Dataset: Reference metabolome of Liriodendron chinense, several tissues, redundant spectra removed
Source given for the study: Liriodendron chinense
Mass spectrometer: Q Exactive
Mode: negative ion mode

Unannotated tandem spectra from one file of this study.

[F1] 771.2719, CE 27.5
59.013	100
71.013	11
73.028	7
85.028	5
89.023	4
99.008	3
101.023	10
113.023	5
149.045	3
161.045	8
269.103	29
270.106	2
311.113	12
415.160	3

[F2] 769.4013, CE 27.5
59.012	14
61.987	5
69.033	5
71.013	7
85.028	2
89.023	3
101.023	4
111.080	5
113.023	2
125.096	4
151.112	3
153.127	2
161.024	2
161.096	4
169.123	3
171.102	5
179.107	8
197.118	81
198.121	5
207.102	3
209.118	11
211.133	3
225.112	3
241.108	3
253.092	5
291.196	4
309.207	7
769.401	100

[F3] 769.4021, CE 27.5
59.013	14
61.987	8
69.033	5
71.013	9
71.049	3
89.023	3
101.023	5
111.080	3
113.024	3
125.096	4
151.112	3
161.023	3
161.096	3
171.102	7
179.107	8
197.118	97
198.121	5
207.103	4
209.118	12
223.097	3
225.113	6
241.109	4
253.093	6
289.181	4
291.198	3
309.207	5
477.199	3
769.402	100

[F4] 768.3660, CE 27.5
61.987	100

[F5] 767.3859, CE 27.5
59.013	10
61.987	15
69.033	6
71.013	11
85.028	4
89.023	4
97.065	4
101.023	6
113.023	5
125.096	7
151.112	5
161.024	5
161.096	5
179.107	10
185.118	5
197.118	80
207.103	6
209.118	14
221.118	7
223.134	7
225.113	6
245.191	6
253.092	7
289.181	9
307.191	5
309.207	4
669.317	7
767.386	100

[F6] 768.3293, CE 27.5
61.987	100

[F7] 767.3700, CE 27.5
59.012	2
60.992	17
61.987	6
87.007	3
88.003	3
88.987	100
89.023	16

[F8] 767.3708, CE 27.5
59.012	5
61.987	100
71.013	4
89.023	3
101.023	2
149.024	3
197.118	5
309.207	9
397.135	3
415.145	2

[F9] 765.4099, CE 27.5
63.961	2
71.012	9
78.985	7
79.956	15
80.964	78
87.008	3
94.980	18
96.959	2
97.028	2
101.023	3
106.980	3
122.975	4
125.023	3
134.975	6
136.990	2
148.990	6
152.985	6
164.986	14
206.996	4
209.118	2
225.007	24
255.233	2
509.171	3
537.276	2
765.409	100

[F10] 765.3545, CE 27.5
60.992	18
87.008	3
88.003	4
88.987	100
89.023	27
397.134	2

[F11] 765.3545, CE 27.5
60.992	17
61.987	3
87.008	2
88.003	4
88.987	100
89.023	20

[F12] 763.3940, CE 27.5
71.013	8
73.028	2
78.958	2
78.985	8
79.956	13
80.964	88
85.028	3
87.008	4
94.980	21
101.023	3
106.980	4
122.975	4
125.023	3
134.975	5
148.990	7
152.985	6
164.985	14
206.996	3
225.007	20
255.233	3
507.154	3
763.394	100

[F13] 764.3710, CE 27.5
61.987	100
187.076	3
215.071	4
257.081	3

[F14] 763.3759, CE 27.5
59.012	23
61.987	13
71.013	19
78.958	12
80.964	6
89.023	11
101.023	10
113.023	7
125.096	7
133.028	17
135.044	17
161.024	37
163.112	8
171.102	11
179.034	15
181.123	9
191.056	15
207.102	28
209.118	100
210.121	9
211.134	17
225.113	46
227.129	12
255.233	17
257.139	10
461.204	12
653.319	9
671.326	7

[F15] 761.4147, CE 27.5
63.961	2
70.000	3
71.012	8
78.985	8
79.956	14
80.964	77
85.028	4
87.007	3
94.980	18
97.028	2
101.023	2
106.980	3
122.975	4
125.023	3
134.975	4
136.990	2
148.990	7
152.985	7
164.985	14
206.997	3
225.007	22
505.175	3
537.272	2
761.414	100

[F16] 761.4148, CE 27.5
71.012	8
73.028	2
78.985	6
79.956	13
80.964	75
85.028	3
87.007	3
94.980	18
96.959	2
101.023	3
106.980	3
122.975	4
125.023	3
134.975	5
136.991	2
148.990	7
152.985	6
164.985	13
206.996	3
225.007	21
255.233	2
505.176	3
761.415	100

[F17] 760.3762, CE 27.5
59.012	19
61.987	59
71.012	19
73.028	4
78.958	6
80.964	2
82.953	52
83.024	58
84.008	100
84.950	25
85.003	16
85.028	5
87.007	6
89.023	14
101.023	14
113.023	8
119.034	6
125.023	5
161.045	6
179.055	4
235.082	8
277.217	39
278.221	4
397.135	57
398.136	5
400.804	3
415.145	18
648.083	3

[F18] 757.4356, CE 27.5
59.012	14
61.987	20
71.013	100
78.958	68
87.008	3
96.969	5
101.023	3
109.065	3
152.995	36
171.102	52
181.123	3
197.118	14
199.097	6
201.113	6
207.102	9
211.134	4
225.112	5
235.082	3
253.092	8
277.217	88
278.221	8
293.212	4
309.208	5
311.223	10
445.200	9
447.215	19
465.224	3
757.432	41

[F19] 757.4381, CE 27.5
59.013	28
61.987	10
71.013	9
83.049	6
89.023	5
101.023	6
113.023	4
163.112	4
171.102	9
195.138	9
197.118	10
201.113	34
209.118	100
210.121	18
223.133	6
225.113	4
227.129	16
228.133	4
235.082	4
253.093	32
275.203	7
291.198	4
293.212	99
294.215	11
295.227	7
309.208	8
310.210	6
311.221	13

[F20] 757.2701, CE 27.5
59.013	7
61.987	5
71.013	5
85.028	9
87.007	4
88.987	7
93.034	4
101.023	3
111.044	2
113.023	2
133.028	8
134.036	7
135.044	60
136.047	2
161.024	10
173.045	5
177.019	3
178.027	2
179.034	51
180.037	3
191.055	100
192.059	5
353.088	50
354.092	6
581.252	2
625.252	2
652.397	2
653.403	3

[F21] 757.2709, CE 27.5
59.012	3
71.012	2
85.028	6
93.033	4
133.029	3
135.044	7
161.024	6
173.044	6
179.034	6
191.055	100
192.059	5
353.087	15

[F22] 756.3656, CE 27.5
59.012	3
61.987	100
209.118	4

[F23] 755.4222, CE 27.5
59.013	7
71.013	4
83.049	5
89.023	3
97.028	2
101.023	3
111.080	4
113.023	2
163.112	4
165.127	4
169.123	2
171.102	5
197.118	22
209.118	100
210.121	6
211.133	4
227.128	13
235.082	3
253.092	13
291.197	18
293.212	4
309.207	39
310.211	4

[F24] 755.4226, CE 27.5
59.013	16
71.013	7
83.049	5
89.023	3
101.023	4
109.065	2
111.080	6
113.023	2
161.045	2
163.112	5
165.128	3
169.122	3
171.102	8
197.118	31
201.113	4
207.102	4
209.118	100
210.121	6
211.133	6
225.113	7
227.129	15
235.082	4
253.093	18
291.197	16
293.212	9
309.207	42
310.210	4
755.420	2

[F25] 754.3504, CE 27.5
61.987	100

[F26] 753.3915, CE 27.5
59.013	76
61.987	29
71.013	61
73.028	10
83.013	10
85.028	26
87.008	7
89.023	22
93.033	13
95.013	7
101.023	35
113.023	22
119.034	7
133.029	11
135.044	15
161.023	7
173.044	20
191.055	12
209.118	8
351.070	9
487.328	11
505.339	12
649.380	100
650.383	18
667.390	70
668.392	16
709.400	26
753.390	7

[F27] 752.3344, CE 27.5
61.987	100

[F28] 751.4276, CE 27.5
59.012	25
61.987	10
71.012	13
78.957	5
85.028	6
89.023	8
101.023	10
111.080	6
113.023	5
167.107	6
177.128	8
195.138	22
197.117	7
203.107	5
211.133	8
221.118	69
223.134	56
235.082	6
239.129	100
240.132	8
253.093	27
275.201	7
291.197	49
293.212	88
294.215	8
457.205	8
475.219	14
751.426	10

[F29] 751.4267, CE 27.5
59.013	7
69.033	2
71.013	5
89.023	4
101.023	5
111.080	7
113.023	3
161.045	2
167.107	3
169.123	3
179.144	3
195.138	10
197.118	31
205.123	10
211.134	3
223.133	100
224.137	7
235.082	5
253.093	15
291.197	16
292.200	2
309.207	48
310.210	5
459.223	9

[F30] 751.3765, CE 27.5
59.012	4
61.987	100
71.013	4
89.023	2
161.023	2
209.118	4
293.212	11
397.134	3
415.145	4

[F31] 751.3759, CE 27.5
59.012	22
61.987	20
71.013	17
73.028	5
83.049	8
85.028	5
89.023	9
96.959	12
101.023	11
113.023	8
123.044	8
161.023	7
163.112	6
169.123	42
191.055	8
197.118	78
198.121	5
209.118	100
210.121	9
227.128	7
253.093	5
647.362	7
665.376	6
687.323	33
688.325	6
719.350	60
720.353	13
751.376	61

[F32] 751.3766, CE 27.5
59.013	17
61.987	72
71.013	14
73.028	2
85.028	4
87.008	2
89.023	11
101.023	9
113.023	4
119.034	3
125.024	4
161.024	4
161.045	2
179.055	3
195.139	9
209.117	3
223.134	6
235.082	3
275.202	4
293.212	100
294.216	9
397.135	25
398.140	2
415.146	30
416.150	2
691.355	3

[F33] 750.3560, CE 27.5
61.987	100

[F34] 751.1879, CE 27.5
59.013	6
65.002	6
67.018	8
71.013	7
87.008	9
93.033	53
107.013	13
111.044	10
121.028	13
133.028	13
134.036	42
135.045	12
137.024	7
151.003	44
155.034	6
161.024	13
162.031	38
173.045	84
177.019	6
178.998	19
191.055	23
231.103	5
275.093	94
276.096	7
301.035	100
302.039	8
449.145	75
450.150	10

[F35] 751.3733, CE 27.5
59.013	3
61.987	2
71.012	2
72.992	3
75.007	100
101.023	2
197.118	5
207.102	4
209.118	2
225.113	3
277.217	3
397.135	7
415.145	2

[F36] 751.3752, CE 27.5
72.992	3
75.007	100
277.218	3
397.135	6
415.147	2

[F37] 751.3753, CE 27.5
57.033	4
59.013	24
61.987	82
71.013	20
73.028	3
85.028	6
87.008	3
89.023	16
96.959	6
97.028	4
101.023	16
113.023	7
113.096	13
119.034	6
125.023	4
161.023	3
179.055	3
207.102	3
209.117	9
225.112	4
235.082	6
253.093	3
293.212	100
294.216	10
397.135	54
398.135	5
415.146	27
691.354	5

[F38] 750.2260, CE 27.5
59.013	7
61.987	100
617.205	3

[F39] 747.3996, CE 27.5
71.013	9
73.028	2
78.985	5
79.956	11
80.964	70
85.028	3
87.008	3
94.980	17
96.959	1
101.023	2
106.980	4
122.975	3
125.023	2
134.975	5
136.990	2
148.990	6
152.985	6
164.985	12
206.996	2
225.007	18
255.233	2
491.157	2
747.399	100

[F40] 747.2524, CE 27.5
59.013	100
69.933	2
455.173	3
473.182	5
496.141	2
512.133	11
513.135	2
526.149	13
527.153	3
601.193	5
613.194	2
614.202	84
615.205	18
646.191	11
647.198	2
687.230	7
747.252	63

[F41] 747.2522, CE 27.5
59.012	74
61.987	25
88.987	26
133.028	13
161.024	31
281.248	11
495.167	14
523.161	17
526.149	20
569.168	20
596.194	40
597.198	36
598.200	11
601.232	63
602.233	20
612.185	44
613.189	16
614.199	14
627.207	11
628.190	14
631.239	15
655.204	66
656.207	14
657.223	14
672.208	100
673.209	27
687.230	26
688.231	14

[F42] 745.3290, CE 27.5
71.013	3
73.028	2
89.023	17
119.049	50
131.034	6
149.045	100
150.048	3
163.039	69
164.043	4
191.055	3
295.082	30

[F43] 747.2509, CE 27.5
59.012	29
71.013	17
89.023	17
93.033	16
101.023	17
111.044	11
119.049	12
135.044	9
137.023	9
149.023	23
150.031	79
151.038	9
155.034	10
161.023	8
163.039	11
173.045	29
191.055	27
251.071	100
252.078	29
255.066	43
296.069	88
297.076	52
470.121	70
471.129	27
573.197	38
650.184	87
651.187	11
747.245	17

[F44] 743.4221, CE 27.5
59.013	43
61.987	45
71.013	9
78.958	6
85.028	4
89.023	3
96.959	3
101.023	4
113.023	4
116.928	3
135.044	4
151.112	5
161.024	5
169.123	30
170.126	3
171.102	72
172.105	4
179.034	3
195.139	4
197.118	3
209.118	5
213.113	3
231.124	3
235.081	3
253.092	5
293.213	12
725.414	4
743.422	100

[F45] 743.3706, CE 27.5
60.992	18
61.987	2
87.008	2
88.003	4
88.987	100
89.023	23
397.134	2

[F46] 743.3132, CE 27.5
59.013	100
71.013	13
73.028	8
85.028	6
101.023	10
113.023	5
153.091	2
161.045	12
225.149	4
269.103	28
311.114	17
387.204	2

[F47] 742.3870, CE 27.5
61.987	100
88.987	3
209.118	2

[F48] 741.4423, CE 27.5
59.013	7
61.987	84
69.990	2
71.013	4
83.049	3
89.023	2
101.023	3
163.112	3
195.139	12
209.118	89
210.121	7
227.128	11
253.093	15
277.217	13
293.212	2
295.228	100
296.231	10

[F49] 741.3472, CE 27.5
59.012	8
61.987	12
71.013	7
78.958	3
85.028	4
87.007	3
89.023	3
93.033	15
96.959	3
101.023	4
113.023	3
119.049	9
133.029	3
135.044	4
150.068	5
161.023	5
163.039	8
173.045	60
191.055	12
209.118	100
210.121	4
227.128	25
253.094	8
337.093	12
445.207	8
493.354	12
505.254	4
741.347	17

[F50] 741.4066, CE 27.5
57.033	3
59.013	19
61.987	10
71.013	7
78.958	3
83.049	2
85.028	3
89.023	3
97.065	6
101.023	5
111.080	3
113.023	4
151.112	16
169.123	76
170.126	5
171.101	2
197.118	17
209.118	9
211.133	3
213.113	10
253.093	6
277.217	2
291.197	6
295.228	6
309.207	8
431.192	3
449.202	6
741.406	100

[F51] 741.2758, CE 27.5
59.012	3
61.987	2
71.013	3
85.028	5
93.033	4
111.044	2
119.049	62
120.053	2
155.034	3
163.039	100
164.043	4
165.040	3
173.045	7
191.055	38
192.059	2
337.093	30
338.095	3
